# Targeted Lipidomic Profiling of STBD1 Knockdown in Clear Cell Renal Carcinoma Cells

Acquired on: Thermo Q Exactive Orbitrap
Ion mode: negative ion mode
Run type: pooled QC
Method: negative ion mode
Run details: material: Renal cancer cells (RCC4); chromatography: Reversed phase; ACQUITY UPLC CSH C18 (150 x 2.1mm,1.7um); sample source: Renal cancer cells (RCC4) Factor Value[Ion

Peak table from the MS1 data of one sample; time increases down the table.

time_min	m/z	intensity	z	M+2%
12.84	987.6369	2.0e4	-	-
12.84	965.7050	1.7e4	-	-
12.84	808.6240	1.5e4	-	-
12.87	257.8194	1.7e4	-	-
12.90	834.6602	1.9e5	-	-
12.90	982.6736	5.0e4	1	-
12.90	913.6801	5.0e4	-	-
12.90	1046.7730	4.9e4	1	-
12.90	1057.7492	4.6e4	-	-
12.90	784.6216	4.2e4	-	-
12.90	958.6648	3.2e4	-	-
12.90	222.8779	1.9e4	-	-
12.90	227.0925	1.8e4	-	-
12.93	888.6700	1.6e5	1	-
12.93	708.6520	7.0e4	-	-
12.93	714.6186	6.1e4	1	-
12.93	964.7013	3.4e4	-	-
12.93	257.9389	3.1e4	-	-
12.95	781.5083	1.7e5	-	-
12.95	1156.7319	1.1e5	1	-
12.95	724.6467	1.0e5	-	-
12.95	899.6973	9.4e4	1	-
12.95	725.6499	8.5e4	-	-
12.95	1083.7633	7.8e4	-	-
12.95	730.6476	7.5e4	-	-
12.95	647.4667	4.8e4	-	-
12.95	201.0765	3.8e4	-	-
12.95	322.9047	3.0e4	-	-
12.98	894.6201	1.6e5	-	-
12.98	676.6253	1.6e5	-	-
12.98	731.6290	1.5e5	1	-
12.98	895.6237	1.5e5	-	-
12.98	962.6081	1.1e5	1	-
12.98	698.6311	8.7e4	-	-
12.98	1030.5958	6.8e4	-	-
12.98	204.9400	5.6e4	-	-
12.98	580.8669	4.2e4	-	-
12.98	201.9402	4.2e4	-	-
12.98	387.2389	4.0e4	-	-
12.98	536.8840	3.5e4	-	-
12.98	604.8722	3.5e4	-	-
12.98	269.1552	3.3e4	-	-
13.00	620.5996	1.6e5	-	-
13.00	680.6203	1.4e5	-	-
13.00	650.6092	1.0e5	-	-
13.00	221.1544	1.0e5	-	-
13.00	444.8912	6.1e4	-	-
13.00	344.1359	3.6e4	-	-
13.00	294.9529	3.5e4	-	-
13.00	332.9219	2.8e4	-	-
13.00	205.9879	2.4e4	-	-
13.03	1060.6495	1.7e5	1	-
13.03	310.9310	1.3e5	-	-
13.03	705.6145	1.2e5	-	-
13.03	986.6454	1.2e5	1	-
13.03	236.1051	1.2e5	-	-
13.03	1050.6212	7.4e4	-	-
13.03	241.1441	4.2e4	-	-
13.03	667.5140	4.1e4	-	-
13.03	247.9826	3.0e4	-	-
13.03	619.4344	2.9e4	-	-
13.06	982.6335	1.9e5	1	49
13.06	855.6883	1.8e5	-	-
13.06	242.9433	1.8e5	-	-
13.06	1023.5939	1.6e5	1	-
13.06	856.7574	1.3e5	-	-
13.06	582.8815	1.1e5	-	-
13.06	908.6537	1.1e5	-	-
13.06	941.6618	1.0e5	-	-
13.06	1091.5797	8.7e4	-	-
13.06	474.2864	7.5e4	-	-
13.06	203.0598	6.1e4	-	-
13.06	940.7017	5.0e4	-	-
13.06	1005.5839	5.0e4	-	-
13.06	362.9408	4.7e4	-	-
13.06	215.1648	4.5e4	-	-
13.06	201.1491	4.2e4	-	-
13.06	720.6412	3.5e4	-	-
13.06	300.9023	3.0e4	-	-
13.08	708.6077	1.1e5	-	-
13.08	696.6143	9.4e4	-	-
13.08	720.6111	9.2e4	-	-
13.08	936.5932	8.9e4	-	-
13.08	832.6088	7.9e4	1	-
13.08	945.5769	7.1e4	-	-
13.08	697.6182	7.0e4	-	-
13.08	368.8899	6.5e4	-	-
13.08	735.6258	5.0e4	-	-
13.08	469.9132	4.0e4	-	-
13.08	333.9385	3.8e4	-	-
13.08	254.9264	2.8e4	-	-
13.11	718.6112	1.9e5	-	-
13.11	850.6326	1.6e5	1	-
13.11	1032.7564	1.1e5	1	-
13.11	948.7750	5.4e4	-	-
13.14	963.6120	1.9e4	-	-
13.14	229.1081	1.7e4	-	-
13.14	229.1808	1.7e4	-	-
13.16	781.5087	6.5e4	-	-
13.16	731.6295	3.3e4	-	-
